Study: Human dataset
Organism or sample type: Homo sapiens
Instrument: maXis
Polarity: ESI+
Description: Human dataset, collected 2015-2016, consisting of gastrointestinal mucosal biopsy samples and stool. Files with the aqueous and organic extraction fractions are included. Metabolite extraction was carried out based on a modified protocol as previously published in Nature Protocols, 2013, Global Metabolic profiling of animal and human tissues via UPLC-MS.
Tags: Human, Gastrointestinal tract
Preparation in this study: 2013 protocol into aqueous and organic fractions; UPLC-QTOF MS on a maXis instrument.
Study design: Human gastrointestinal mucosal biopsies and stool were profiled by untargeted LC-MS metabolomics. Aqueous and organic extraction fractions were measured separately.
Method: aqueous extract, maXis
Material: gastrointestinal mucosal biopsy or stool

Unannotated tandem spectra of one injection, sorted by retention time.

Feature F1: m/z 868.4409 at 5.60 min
strong (>30%): 129.1019 212.1005 110.0698 136.0762 242.1480 228.1320 120.0806 155.0806 171.1495 173.1279 284.1206 655.3706 251.1058 534.2731 126.0553 147.1129 129.0642 159.0924

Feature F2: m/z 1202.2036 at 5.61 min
strong (>30%): 203.1212 231.1153 360.1536 129.1011
medium (5-30%): 724.3739 232.1193 490.2103 120.0782 259.0942 489.1994 241.0813 228.1366 288.1225 1034.4855 387.1611 840.3660 1039.1553 158.0960

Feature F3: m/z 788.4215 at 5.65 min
strong (>30%): 283.1430 136.0744 120.0795 155.0819 199.1073 311.1392 129.0986 284.1447 730.4533 185.1651 581.4060 110.0709
medium (5-30%): 159.0854 455.1913 217.0803 227.0989 200.1351 171.1092

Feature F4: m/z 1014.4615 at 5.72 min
strong (>30%): 388.0950 643.2502 572.2189 501.1816 389.1021 136.0773 644.2662 573.2167 158.0432 129.1035
medium (5-30%): 855.4230 101.0715 231.0610 229.1157 473.1891 502.1835 274.0763 644.2595

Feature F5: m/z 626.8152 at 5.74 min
strong (>30%): 624.0303 623.0313
medium (5-30%): 625.0367 129.1017 136.0738 542.0109 456.9860 110.0695 560.0184 622.0249 155.0777 131.0786 540.0180 147.0743 301.1519
weak (<5%): 355.9602 541.0079 477.9971

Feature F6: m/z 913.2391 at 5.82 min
strong (>30%): 129.1014 213.0847 120.0804 215.1367 310.2104 136.0748 110.0715 187.1440
medium (5-30%): 199.0728 185.0913 130.1079 300.1517 376.1530 201.1231 419.1893 159.0924 169.1343 200.1028

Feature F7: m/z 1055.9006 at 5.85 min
strong (>30%): 347.1915 216.0968 212.1033 325.1851 242.1479 784.4555 243.1347 260.1598 509.3028 129.1010 855.4909 438.2677 329.1811 428.1782 499.2547 460.2753 330.1653 612.3340

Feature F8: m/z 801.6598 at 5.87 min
strong (>30%): 129.1020 136.0754 171.1471 173.1331 120.0808 199.1058 243.1304 213.0906 228.1752 301.1116 195.1124 200.1417 185.1243 110.0710 229.1192 226.1519 211.1384 101.0725

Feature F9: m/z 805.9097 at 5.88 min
strong (>30%): 129.1010 136.0744 102.0554 227.1036 213.0856
medium (5-30%): 298.1343 201.1180 215.1394 129.0670 187.1385 226.1515 760.4247 284.1251 119.0501 467.2540 171.0768 159.0778 226.0785

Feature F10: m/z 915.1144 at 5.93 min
strong (>30%): 129.1012 587.2893 315.1646 643.3597 342.6726 120.0795 226.1161 136.0744
medium (5-30%): 643.8591 276.1726 450.2225 226.1529 376.1820 312.1539 277.1184 449.7206 199.1046 169.1320

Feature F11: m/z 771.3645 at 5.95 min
strong (>30%): 129.1031 136.0755 120.0791 226.1163 201.1296 454.2347 247.0739 606.3094 110.0721 219.0799
medium (5-30%): 213.0890 171.0774 318.1092 159.0898 275.2075 230.0817 244.1267 486.1975

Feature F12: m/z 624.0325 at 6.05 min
strong (>30%): 622.0291
medium (5-30%): 540.0043 477.9882
weak (<5%): 558.0152 393.9695 475.9926

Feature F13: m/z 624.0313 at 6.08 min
strong (>30%): 622.0290
medium (5-30%): 540.0054 477.9880
weak (<5%): 558.0154 393.9695 475.9927

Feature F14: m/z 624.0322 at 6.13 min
strong (>30%): 622.0289
medium (5-30%): 540.0049 477.9883
weak (<5%): 558.0150 393.9687 475.9923

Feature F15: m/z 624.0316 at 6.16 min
strong (>30%): 622.0290
medium (5-30%): 540.0054 477.9886
weak (<5%): 558.0156

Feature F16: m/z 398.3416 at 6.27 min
strong (>30%): 398.3427
medium (5-30%): 115.9597
weak (<5%): 133.9706 98.0977 311.9429 295.1936 265.9384 113.9646 125.9941 116.9600 393.9636 376.9428 312.3845 167.9443 180.8850 265.9643 322.2633 181.2023

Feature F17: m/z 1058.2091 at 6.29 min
strong (>30%): 411.1881 524.2675 429.1963 342.1651 1015.5320 129.1035 613.3186 799.3940 298.1412 314.1727 1016.0276 995.5137 215.1423 120.0820 216.1372 1016.5441 376.1759 542.2881

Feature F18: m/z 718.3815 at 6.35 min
strong (>30%): 129.1010 226.1221 120.0800 330.1295 235.1067 302.1318 187.0726 185.1263 240.1005 461.3011
medium (5-30%): 187.1439 213.0936 241.0813 231.1184 211.1430 201.1234 159.0929 469.2719

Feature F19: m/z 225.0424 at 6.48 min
strong (>30%): 225.0421 209.0109 191.0005 207.0314
medium (5-30%): 208.0319 192.0009 192.9993 211.0085 210.0126 133.0121 196.9741 214.9861 137.0074 162.9656 190.0198
weak (<5%): 151.0238 175.9816 189.0254

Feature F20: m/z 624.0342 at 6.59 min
strong (>30%): 622.0297
medium (5-30%): 540.0049
weak (<5%): 477.9877 558.0148 393.9701

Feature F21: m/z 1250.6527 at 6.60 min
strong (>30%): 225.0972 226.1147 129.1022
medium (5-30%): 136.0742 246.1805 282.1175 380.1441 316.1856 356.1453 369.1526 199.1064 999.5332 1000.5328 171.1131 373.1877 120.0813 227.1002 361.2088

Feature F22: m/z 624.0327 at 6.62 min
strong (>30%): 622.0299
medium (5-30%): 540.0060 477.9886
weak (<5%): 558.0162

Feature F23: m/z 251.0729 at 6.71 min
strong (>30%): 149.0218
medium (5-30%): 121.0279 150.0257 195.0105 238.9620 202.9961 130.0087 166.9773 193.9901 178.9763 220.9526 179.9939 163.0016 158.0025 111.9977
weak (<5%): 204.0161 177.0513 176.0097

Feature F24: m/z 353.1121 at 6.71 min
strong (>30%): 195.0112 186.0056 204.0164
medium (5-30%): 177.0005 167.9952 149.0218 223.0417 130.0088 209.0261 121.0032 102.9930 214.0360 111.9986 139.0139
weak (<5%): 251.0207 269.0311 207.0310 93.9881

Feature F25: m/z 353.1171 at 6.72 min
strong (>30%): 195.0140 186.0084 177.0030
medium (5-30%): 204.0192 167.9976 149.0242 223.0453 130.0107 121.0053 102.9946 111.9998 209.0297 214.0390 139.0159 251.0235 93.9889
weak (<5%): 207.0332 189.0234

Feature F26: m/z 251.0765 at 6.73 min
strong (>30%): 149.0241
medium (5-30%): 150.0277 121.0284 195.0136 193.9961 166.0014 178.9801 166.9814 184.9893 238.9651 130.0107 223.0075 194.9765 148.9687 93.9892 150.9853
weak (<5%): 220.9523 139.0142

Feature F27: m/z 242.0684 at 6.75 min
strong (>30%): 149.0233 195.0120 139.0137 130.0115 186.0030
medium (5-30%): 167.9933 204.0181 121.0286 163.0043 93.9889 181.0158 149.0550 177.0008 189.0224 111.9994 150.0263 204.9743 186.0331

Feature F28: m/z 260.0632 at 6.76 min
strong (>30%): 195.0115 149.0217 186.0057 130.0087 139.0145
medium (5-30%): 204.0160 167.9955 102.9937 121.0043 177.0014 181.0129 207.0300 163.0036 111.9982 93.9883 225.0440 189.0228 160.9921

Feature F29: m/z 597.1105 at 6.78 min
strong (>30%): 299.0529 281.0429
medium (5-30%): 317.0623 300.0562 269.0252 393.0351 233.0068 251.0161 225.0379 375.0237 282.0474
weak (<5%): 207.0275 318.0623

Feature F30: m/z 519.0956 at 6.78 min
strong (>30%): 251.0148 315.0226 269.0263 207.0270 233.0060 297.0130 225.0369 333.0313 189.0155 243.0465 317.0201
medium (5-30%): 149.0183 234.0068 252.0222 177.0494 335.0274 270.0338 299.0088

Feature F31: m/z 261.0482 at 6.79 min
strong (>30%): 195.0076 204.0120 186.0018 149.0189 139.0121 130.0067
medium (5-30%): 111.9964 176.9969 93.9863 181.0104 102.9917 121.0012 207.0270 167.9920 225.0381 160.9852 172.0051 204.9745

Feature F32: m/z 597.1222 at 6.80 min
strong (>30%): 299.0591 281.0476
medium (5-30%): 317.0682 269.0327 300.0618 393.0435 251.0214 282.0501 233.0109 375.0309 301.0619
weak (<5%): 207.0315 318.0737 189.0226 177.0524 243.0521

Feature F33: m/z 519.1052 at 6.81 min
strong (>30%): 269.0314 251.0209 315.0294 233.0111 207.0321 225.0428 189.0200 297.0193
medium (5-30%): 243.0520 317.0270 252.0221 333.0403 299.0110 149.0226 287.0436 316.0311 335.0324 208.0345

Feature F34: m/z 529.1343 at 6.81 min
strong (>30%): 325.0566 307.0475 269.0306 251.0208 225.0419
medium (5-30%): 233.0094 207.0312 243.0534 287.0395 189.0208 149.0223 308.0479 326.0638 252.0242 235.0102 245.0762 244.0516 270.0338

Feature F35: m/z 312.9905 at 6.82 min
strong (>30%): 149.0211
medium (5-30%): 186.0058 238.9194 144.9961 150.0269 269.0344 256.9287 151.0221 132.0984 257.9324 153.0269 243.0609 178.1103 144.0092 121.0250 193.9923 139.0201 167.9944

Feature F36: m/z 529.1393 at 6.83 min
strong (>30%): 325.0609 307.0499 251.0231 269.0338 233.0119
medium (5-30%): 207.0335 243.0545 326.0629 225.0444 287.0418 149.0231 251.0820 177.0571 308.0504 208.0323 309.0434 195.0117 189.0197

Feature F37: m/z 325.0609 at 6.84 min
strong (>30%): 149.0241
medium (5-30%): 225.0477 243.0637 251.0225 223.0077 163.0069 189.0230 207.0362 168.9521 110.0283 241.2214 235.0224 281.1788 128.1407 160.9905 180.0031 205.0214 144.9998

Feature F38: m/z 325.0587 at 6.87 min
strong (>30%): 149.0218
medium (5-30%): 150.0226 189.0310 251.0226 222.9701 233.0115 197.0139 207.0334 208.9954 186.9890 287.0436 130.0098 199.0166 243.0571 204.0132 270.0304 206.9687 209.9908

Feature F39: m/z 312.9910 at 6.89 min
strong (>30%): 149.0231
medium (5-30%): 238.9117 177.0529 207.0287 134.9641 211.0291 140.9465 145.1042 204.0110 237.9799 139.0157 123.0764 121.0275 164.0124 256.9270 195.0174 209.0557 233.0140

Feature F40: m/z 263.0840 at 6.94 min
strong (>30%): 263.0828 195.0119 139.0145 186.0072 204.0184 149.0228 130.0080
medium (5-30%): 206.0855 167.9963 121.0024 177.0002 235.0837 111.9998 163.0040 243.0549 102.9948 219.0894 207.0300

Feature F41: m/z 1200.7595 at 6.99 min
strong (>30%): 244.0881 357.1336 246.1037 120.0787 229.0782
medium (5-30%): 470.2155 357.1686 129.0991 227.0984 571.2603 199.1037 358.1352 133.0578 136.0730 159.0730 218.1444 228.1300 216.0939

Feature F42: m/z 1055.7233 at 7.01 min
strong (>30%): 244.0878 357.1327 120.0792 229.0799 470.2119 129.0999 136.0728 199.1031 246.1021 227.0969 114.0520 201.0839 159.0744 357.1650 374.1641 358.1370 197.1232
medium (5-30%): 319.1950

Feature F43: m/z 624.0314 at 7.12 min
strong (>30%): 622.0294
medium (5-30%): 540.0051 477.9884
weak (<5%): 558.0160 393.9704

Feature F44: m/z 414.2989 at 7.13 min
strong (>30%): 299.0593 281.0481 207.0323
medium (5-30%): 251.0250 225.0384 189.0218 233.0092 269.0339 317.0653 300.0579 150.0251 252.0232 149.0216 243.0542 106.0730 173.0643 281.8608 96.8824

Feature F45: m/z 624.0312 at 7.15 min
strong (>30%): 622.0291
medium (5-30%): 540.0052 477.9884
weak (<5%): 558.0153 393.9690 475.9923

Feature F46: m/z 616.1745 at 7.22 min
strong (>30%): 616.1733 557.1604
medium (5-30%): 558.1676 539.9954 555.1640 172.0303 559.1693
weak (<5%): 442.2477 207.0745 289.7746 186.1338 393.9811 127.0509 355.2083 149.0625 427.1873 439.1306 157.1339

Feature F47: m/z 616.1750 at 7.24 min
strong (>30%): 616.1757 557.1617
medium (5-30%): 558.1641 614.1803 559.1621
weak (<5%): 299.0574 543.1467 498.1522 499.1507 501.6685 556.1746 483.1189 132.0823 285.1340 256.9030 274.0894 334.9155 141.1071

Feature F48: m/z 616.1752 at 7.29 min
strong (>30%): 616.1752 557.1611
medium (5-30%): 558.1646 614.1767 559.1714
weak (<5%): 498.1470 555.1638 556.1703 499.1367 540.0037 543.1510 598.1577 273.8886 455.6617 149.0212 320.0820 467.4780 477.9845

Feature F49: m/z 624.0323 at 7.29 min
strong (>30%): 622.0294
medium (5-30%): 540.0051
weak (<5%): 477.9885 558.0162

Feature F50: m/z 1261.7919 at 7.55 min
strong (>30%): 326.1702 204.1330 794.4001 454.2265 183.1478 314.1150 907.4908 1020.5707 631.3387 129.1006 120.0798 315.1262 1091.6049 795.4057 741.3182 525.2645 136.0744 908.4863

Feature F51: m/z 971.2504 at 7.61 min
strong (>30%): 200.1043 129.1026 120.0786 136.0749 651.9952 240.1352 271.1401 159.0882 329.1481 101.0702 216.1381 169.0993 110.0707 183.1131 675.6843 311.1671 343.1867 244.0904

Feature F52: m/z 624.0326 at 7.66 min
strong (>30%): 622.0289
medium (5-30%): 540.0049 477.9881
weak (<5%): 558.0148 475.9942 393.9695

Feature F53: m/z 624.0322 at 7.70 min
strong (>30%): 622.0290
medium (5-30%): 540.0050
weak (<5%): 477.9874 558.0138 475.9928

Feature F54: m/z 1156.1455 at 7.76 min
strong (>30%): 120.0785 344.1257 1092.5835 362.1367 215.0860 213.0888 475.2169 101.0722 205.0992 233.0930 473.2195
medium (5-30%): 776.3338 1043.0375 586.2670 129.1035 215.1380 217.0825 363.1344

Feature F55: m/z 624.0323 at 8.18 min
strong (>30%): 622.0289
medium (5-30%): 540.0057
weak (<5%): 477.9880 558.0150

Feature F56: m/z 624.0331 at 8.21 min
strong (>30%): 622.0291
medium (5-30%): 540.0042
weak (<5%): 477.9878 558.0147

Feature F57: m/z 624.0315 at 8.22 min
strong (>30%): 622.0288
medium (5-30%): 540.0051 477.9897
weak (<5%): 558.0144 393.9707 475.9922

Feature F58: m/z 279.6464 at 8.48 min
strong (>30%): 184.0721 104.1068 136.9305 112.9902 118.9194
medium (5-30%): 180.9570 162.9456 210.9684 166.0622 124.9985 198.9656 154.9416 192.9572 185.0741 135.9228 130.9984 240.0961 163.0146

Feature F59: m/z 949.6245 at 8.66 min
strong (>30%): 496.3396
medium (5-30%): 497.3423 184.0732 104.1063 498.3436
weak (<5%): 478.3283

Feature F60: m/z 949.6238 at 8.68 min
strong (>30%): 496.3391
medium (5-30%): 497.3421 184.0725 104.1066 478.3279 498.3432

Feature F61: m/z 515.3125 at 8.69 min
strong (>30%): 459.2476 104.1067
medium (5-30%): 313.2721 146.9811 460.2492 478.3270 184.0724
weak (<5%): 162.9456 485.7757 314.2751 415.2181 515.3116

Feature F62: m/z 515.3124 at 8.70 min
strong (>30%): 459.2474 104.1067
medium (5-30%): 313.2720 146.9812 460.2495 478.3282
weak (<5%): 184.0739 314.2743 415.2194 162.9453 478.2553

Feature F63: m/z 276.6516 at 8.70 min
strong (>30%): 184.0724
medium (5-30%): 162.9436 104.1060 228.9756 256.0071 112.9924 136.9293 118.9199 210.9681 131.0022 192.9524 170.9111 139.0299 145.1021 172.9534 197.0698 149.0220 196.9471

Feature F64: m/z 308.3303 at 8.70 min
strong (>30%): 184.0724 104.1061 112.9913 192.9563 162.9459
medium (5-30%): 228.9762 124.9995 139.0316 261.0167 296.0562 136.9300 166.0623 268.1470 295.1934 167.0471 154.9390 284.0511 131.0013

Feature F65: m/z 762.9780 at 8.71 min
strong (>30%): 104.1064 459.2469 518.3221
medium (5-30%): 515.3117 184.0717 519.3215 515.8127 460.2485 478.3306 313.2728 496.3369 762.9814
weak (<5%): 359.1825 485.7744 497.3436 327.2841 516.3185 105.1105

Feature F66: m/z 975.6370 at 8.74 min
strong (>30%): 496.3386
medium (5-30%): 184.0720 497.3413 104.1066 478.3258
weak (<5%): 518.3190

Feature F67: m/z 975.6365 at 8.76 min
strong (>30%): 496.3377 497.3416
medium (5-30%): 184.0732 104.1066 518.3208 459.2444 120.0822 478.3246 498.3449 339.2885
weak (<5%): 129.1011 522.3534 185.0755 496.4195 520.3313 546.3555 130.0656 184.1055

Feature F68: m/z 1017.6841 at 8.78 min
strong (>30%): 184.0729 496.3383 522.3533
medium (5-30%): 518.3171 104.1068 1017.6841 497.3413 185.0791 523.3511 459.2452 519.3226 520.3322
weak (<5%): 544.3351 485.2596 524.3511 339.2881 272.1382 510.3576

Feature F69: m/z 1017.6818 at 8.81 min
strong (>30%): 184.0720 496.3387 522.3533
medium (5-30%): 544.3397 518.3217 1017.6900 104.1063 497.3431 459.2485 523.3625 339.2929 546.3459 460.2540 496.3957 476.7900 542.3334 731.1650 482.3662

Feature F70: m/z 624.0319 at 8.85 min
strong (>30%): 622.0283
medium (5-30%): 540.0034
weak (<5%): 477.9891 558.0142 393.9703

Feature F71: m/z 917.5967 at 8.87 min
strong (>30%): 339.2876 480.3066 438.2961
medium (5-30%): 340.2904 462.2972 481.3100 439.3000 266.2822 155.0062 284.2921 420.2729 216.0607 308.2927 267.2888 463.2963 482.3123
weak (<5%): 544.3358 419.2545

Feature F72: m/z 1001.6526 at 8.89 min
strong (>30%): 522.3544
medium (5-30%): 523.3572 184.0730 104.1067 524.3588
weak (<5%): 504.3435

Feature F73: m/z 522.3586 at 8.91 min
strong (>30%): 184.0749 104.1073
medium (5-30%): 522.3560 124.9997 185.0764 339.2885 504.3438
weak (<5%): 258.1097

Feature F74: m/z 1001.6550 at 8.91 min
strong (>30%): 522.3547
medium (5-30%): 523.3571 184.0725 104.1064 524.3588 504.3435
